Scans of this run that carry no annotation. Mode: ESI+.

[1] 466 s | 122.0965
strong (>30%): 106.064 107.075 120.072

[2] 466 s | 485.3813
strong (>30%): 485.383
medium (5-30%): 103.010 107.967 152.074 183.181 184.896 236.175 301.703 333.793 356.200 364.812 371.211 379.323 384.242 389.802 405.334 453.419 483.367

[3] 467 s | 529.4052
strong (>30%): 143.020 167.077 179.065 428.236 484.367 529.402
medium (5-30%): 133.067 165.053 183.063 184.890 207.063 322.809 328.221 335.158 389.208 407.348 430.376 468.778

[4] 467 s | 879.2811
strong (>30%): 172.116 471.106 472.107 473.104
medium (5-30%): 116.052 128.145 173.120 286.034 288.032 474.104
weak (<5%): 129.154 171.805 252.880 268.022 320.718 475.094 539.391 694.254

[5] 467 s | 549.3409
strong (>30%): 105.136 129.996 167.075 183.068 207.067 225.080 234.073 256.274 298.345 318.178 379.214 419.309 439.275 491.332 518.333 546.383 547.368 549.341

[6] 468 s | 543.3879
strong (>30%): 543.390
medium (5-30%): 129.987 135.004 149.094 161.058 168.991 197.085 207.069 237.137 254.884 259.150 311.321 358.156 384.473 432.270 462.350 540.353 540.389

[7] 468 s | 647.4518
strong (>30%): 535.321 536.330 647.449
medium (5-30%): 107.963 170.124 253.722 255.224 265.971 272.082 355.829 516.830 536.369 537.404 572.419 582.399 589.385 641.407 645.380

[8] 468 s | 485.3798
strong (>30%): 485.381
medium (5-30%): 140.139 142.955 149.092 197.907 224.055 310.265 328.098 362.274 418.177 425.293 430.265 444.315 447.270 447.360 452.280 467.857 482.285

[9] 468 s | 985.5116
strong (>30%): 172.117 471.106 473.104
medium (5-30%): 116.052 128.154 173.119 208.084 210.072 221.077 235.247 268.037 296.025 416.823 472.109 474.101 475.108 582.323 717.051

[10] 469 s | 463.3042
strong (>30%): 120.057 157.017 157.045 204.986 331.069 351.175 451.167 463.303
medium (5-30%): 124.085 134.962 183.939 203.042 208.009 255.997 319.187 321.192 341.326 448.204

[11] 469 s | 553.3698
strong (>30%): 550.629 551.353 551.630
medium (5-30%): 167.066 173.120 226.952 238.082 264.195 284.267 284.814 357.151 439.237 471.359 488.933 491.348 528.318 550.360 551.439

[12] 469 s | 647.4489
strong (>30%): 647.447
medium (5-30%): 129.984 168.077 172.129 212.085 284.147 287.815 291.898 311.149 396.281 423.203 456.293 517.224 547.976 559.403 590.407 603.617 645.254

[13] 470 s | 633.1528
strong (>30%): 158.964 631.445 633.151
medium (5-30%): 150.044 161.069 164.107 171.042 206.148 211.101 216.154 225.075 226.950 251.130 310.307 356.077 563.361 605.145 631.398

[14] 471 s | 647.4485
strong (>30%): 647.455
medium (5-30%): 157.103 175.203 184.888 200.096 200.146 277.231 280.265 284.149 424.239 456.336 460.303 532.715 535.338 536.339 568.417 623.744 645.500

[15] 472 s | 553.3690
strong (>30%): 207.063 332.247 438.216 550.628 551.416 551.639
medium (5-30%): 153.087 167.036 255.225 282.957 295.134 378.198 411.057 435.259 472.384 518.321 540.891 551.354

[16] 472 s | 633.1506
strong (>30%): 139.077 158.966 225.236 226.953 230.119 248.131 266.141 351.801 441.384 477.314 517.555 563.361 573.501 575.891 598.393 621.270 631.429 631.597

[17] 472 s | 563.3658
strong (>30%): 160.047 177.123 179.177 184.896 197.077 227.993 275.154 282.278 303.356 314.225 401.984 455.818 495.328 505.353 506.356 516.876 518.321 561.400

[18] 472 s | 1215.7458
strong (>30%): 1215.750
medium (5-30%): 158.970 243.950 294.946 371.872 466.825 532.821 533.740 537.379 551.057 622.313 646.691 686.448 791.673 838.085 847.804 1001.374 1066.937

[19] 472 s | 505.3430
strong (>30%): 505.337
medium (5-30%): 142.991 156.990 182.170 219.140 235.101 253.885 279.083 283.275 393.218 427.339 432.237 437.246 486.820 502.351 502.381 503.332 503.391

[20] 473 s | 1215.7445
strong (>30%): 226.947 1215.749
medium (5-30%): 213.952 239.130 240.066 251.047 265.960 278.209 362.937 456.841 458.855 536.298 539.404 569.759 647.444 985.513 1129.848 1208.464

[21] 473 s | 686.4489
strong (>30%): 686.447
medium (5-30%): 133.086 173.080 181.084 241.067 244.848 255.230 281.051 284.817 285.019 314.132 353.287 359.030 439.341 447.905 495.450 509.328 683.430

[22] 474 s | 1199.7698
strong (>30%): 537.400 1199.775
medium (5-30%): 139.078 219.174 305.150 309.199 362.925 366.022 431.244 435.237 471.233 482.865 525.366 538.397 539.396 562.556 613.948 1095.387

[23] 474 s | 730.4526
strong (>30%): 177.091 242.141 300.167 304.156 306.173 318.163 341.201 346.168 443.237 499.294 500.233 614.417 671.434 675.446 727.518 728.004 728.501 730.453

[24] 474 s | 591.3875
strong (>30%): 142.945 224.075 589.434 591.383
medium (5-30%): 116.056 129.987 226.950 269.200 278.172 310.306 386.841 426.816 462.255 475.416 479.240 503.319 588.431 588.550

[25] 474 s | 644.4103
strong (>30%): 216.099 416.217 474.279 536.315 642.430 644.410
medium (5-30%): 155.068 207.133 228.133 246.150 256.129 257.142 274.143 284.267 534.288 534.323 584.380 584.397

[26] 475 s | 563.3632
strong (>30%): 148.088 151.076 179.074 197.078 391.204 448.269 560.397 561.408 563.367
medium (5-30%): 135.080 152.086 180.065 184.894 215.104 221.147 279.093 317.181 339.109

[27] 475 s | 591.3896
strong (>30%): 132.990 158.966 177.106 205.089 239.093 247.822 281.300 310.328 341.297 376.202 409.705 420.924 479.263 588.402 588.413 588.550 589.396 589.428

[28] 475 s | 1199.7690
strong (>30%): 1199.766
medium (5-30%): 123.945 158.971 220.175 226.954 288.037 298.927 301.220 383.143 383.295 385.125 442.869 538.397 679.358 731.308 815.002 845.509 981.108

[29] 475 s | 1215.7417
strong (>30%): 1215.749
medium (5-30%): 216.918 226.954 308.004 330.862 362.931 369.040 369.828 468.808 528.185 582.846 613.993 711.901 719.846 742.855 850.691 1061.254 1080.068

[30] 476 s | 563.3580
strong (>30%): 133.067 151.079 179.070 197.081 451.231 503.334 560.393
medium (5-30%): 164.206 198.084 215.858 226.955 236.127 239.091 339.103 391.210 448.268 449.269 561.400

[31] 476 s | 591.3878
strong (>30%): 591.386
medium (5-30%): 156.079 184.890 211.011 242.894 249.763 282.267 289.922 321.139 345.165 346.776 367.132 405.193 479.266 496.329 509.347 543.263 589.414

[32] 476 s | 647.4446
strong (>30%): 223.093 472.268 644.411 645.424 647.442
medium (5-30%): 162.126 189.131 190.162 216.136 221.971 229.125 256.134 278.144 302.156 312.263 427.187 588.390 645.485

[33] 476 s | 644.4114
strong (>30%): 642.422 644.411
medium (5-30%): 197.080 231.177 234.147 240.136 246.146 247.153 260.142 275.163 280.148 283.260 321.146 472.269 532.276 584.398 639.368 642.251

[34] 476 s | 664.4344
strong (>30%): 661.448 664.443
medium (5-30%): 102.089 109.097 116.050 158.966 185.877 242.990 311.296 323.118 349.211 483.361 496.284 551.333 604.381 661.493 662.357 662.481

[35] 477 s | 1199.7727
strong (>30%): 1199.780
medium (5-30%): 226.960 319.361 320.860 351.051 362.934 382.310 410.851 465.211 490.863 554.889 589.922 675.355 708.184 724.784 730.310 786.138 1131.717

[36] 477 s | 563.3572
strong (>30%): 107.090 179.073 181.086 181.122 197.083 239.094 279.081 281.295 391.207 448.268 451.234 503.329 520.896 560.288 561.397
medium (5-30%): 137.063 193.085 324.016

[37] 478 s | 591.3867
strong (>30%): 479.263 591.391
medium (5-30%): 126.064 156.181 167.110 187.065 252.873 279.169 349.116 367.138 386.235 488.383 517.308 557.799 588.425 588.539 589.407 589.423

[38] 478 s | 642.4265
strong (>30%): 311.292 477.313 586.408 642.424
medium (5-30%): 111.083 188.149 216.140 280.159 281.168 472.241 474.282 532.276 533.304 573.828 584.384 585.398 618.846 640.430

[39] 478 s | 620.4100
strong (>30%): 620.410
medium (5-30%): 101.112 136.165 166.096 210.800 219.181 230.995 242.956 269.164 278.142 283.244 311.299 483.255 537.399 589.761 617.353 618.357 618.420

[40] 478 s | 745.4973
strong (>30%): 110.053 205.090 214.162 251.089 269.101 401.202 463.238 520.294 575.362 587.328 686.466 686.502 687.483 693.340 709.383 742.533 742.594 743.491

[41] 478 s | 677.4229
strong (>30%): 505.282 677.421
medium (5-30%): 168.795 196.926 207.149 305.178 365.185 371.161 393.140 506.254 551.812 591.895 617.401 642.931 674.483 675.477 675.517 675.757

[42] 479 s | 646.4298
strong (>30%): 586.411 646.432
medium (5-30%): 189.127 205.089 216.139 223.096 234.149 262.142 280.156 474.279 526.388 535.317 568.417 587.409 590.398 642.920 644.399 644.429

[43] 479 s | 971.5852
strong (>30%): 859.447 897.503 898.507 899.521
medium (5-30%): 803.112 857.440 858.429 859.284 870.499 896.496 900.545 923.547 938.550 938.574 953.604 956.577 969.598 971.586

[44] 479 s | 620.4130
strong (>30%): 620.407
medium (5-30%): 139.067 155.070 187.105 192.073 196.116 220.180 240.964 259.114 283.260 337.008 357.252 411.149 417.960 584.879 617.447 617.924 618.463

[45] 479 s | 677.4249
strong (>30%): 617.390 677.430
medium (5-30%): 161.096 184.889 205.088 233.108 239.133 393.161 415.900 473.941 607.372 618.411 618.453 625.153 642.941 653.366 658.490 675.453

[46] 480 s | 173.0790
strong (>30%): 128.067 133.093 154.073 157.089 159.091
medium (5-30%): 129.067 144.065 147.096 155.065 160.102

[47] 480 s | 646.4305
strong (>30%): 234.152 586.401 589.376 644.414 646.425
medium (5-30%): 122.069 133.102 163.083 175.139 216.137 262.153 305.171 474.287 477.316 535.340 587.407 643.432 643.479

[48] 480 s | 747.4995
strong (>30%): 251.090 709.375 747.500
medium (5-30%): 163.044 177.100 205.088 207.102 223.099 252.088 576.348 653.326 685.461 689.502 693.347 706.616 711.374 744.530 745.183

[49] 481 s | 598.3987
strong (>30%): 598.396
medium (5-30%): 144.073 176.107 178.131 188.095 225.110 262.960 288.882 311.053 346.782 365.229 373.231 429.179 486.256 505.347 505.848 557.657 596.616

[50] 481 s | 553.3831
strong (>30%): 553.380
medium (5-30%): 184.888 191.104 197.977 216.103 236.133 254.132 269.095 287.143 298.342 305.059 316.245 329.234 527.777 550.621 551.031 551.366 551.642

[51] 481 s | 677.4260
strong (>30%): 132.985 171.080 173.023 181.049 198.083 206.974 219.110 233.081 242.949 309.325 319.087 349.162 562.325 617.410 675.461 675.566 675.793 677.424

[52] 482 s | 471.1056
strong (>30%): 116.053 172.116
medium (5-30%): 97.063 107.053 125.057 126.057 128.137 135.043 153.057 154.058 158.969 171.062 198.970 242.987 288.058 394.141 468.287 469.333

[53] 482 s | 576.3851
strong (>30%): 576.386
medium (5-30%): 122.097 170.088 178.120 184.895 185.893 200.855 320.247 371.161 377.225 409.146 461.268 471.186 518.474 519.231 547.208 569.332 573.389

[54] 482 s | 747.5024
strong (>30%): 223.096 251.092 709.381 747.506
medium (5-30%): 172.084 195.905 205.086 214.839 233.079 269.093 424.275 598.922 636.363 687.473 693.351 694.354 710.387 711.371

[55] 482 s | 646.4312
strong (>30%): 235.127 302.146 586.418 642.923 642.931 643.516 644.429 646.436
medium (5-30%): 135.075 175.147 182.902 187.122 235.143 237.112 392.148 512.473 584.394 643.425

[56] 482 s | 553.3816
strong (>30%): 391.281 550.624 553.386
medium (5-30%): 108.002 137.095 139.048 143.002 160.965 200.864 236.131 272.302 309.273 516.572 540.885 544.548 551.371 551.617 551.652

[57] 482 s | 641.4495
strong (>30%): 171.066 205.170 260.122 283.262 311.287 477.321
medium (5-30%): 158.964 274.879 282.284 284.270 381.151 412.187 427.232 475.981 478.325 584.380 599.750 641.450

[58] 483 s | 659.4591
strong (>30%): 223.145 547.337 600.443 659.464
medium (5-30%): 269.149 305.139 306.138 333.148 334.123 353.207 355.224 381.282 417.274 465.338 487.315 548.350 577.466 599.439

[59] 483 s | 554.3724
strong (>30%): 391.283 554.373
medium (5-30%): 126.062 130.164 137.058 142.094 234.111 236.132 392.273 393.297 444.290 495.162 498.592 532.328 541.968 551.387 551.629 552.354

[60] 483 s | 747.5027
strong (>30%): 205.086 251.093 693.353 709.378 710.378 747.500
medium (5-30%): 161.095 224.103 252.096 300.171 301.156 379.207 463.231 631.415 689.417 744.517 744.553 745.528

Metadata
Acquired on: maXis
Method: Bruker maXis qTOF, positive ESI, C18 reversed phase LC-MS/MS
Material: natural product library compound MLS001141389
Run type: standard
Project: NIH Natural Products Library
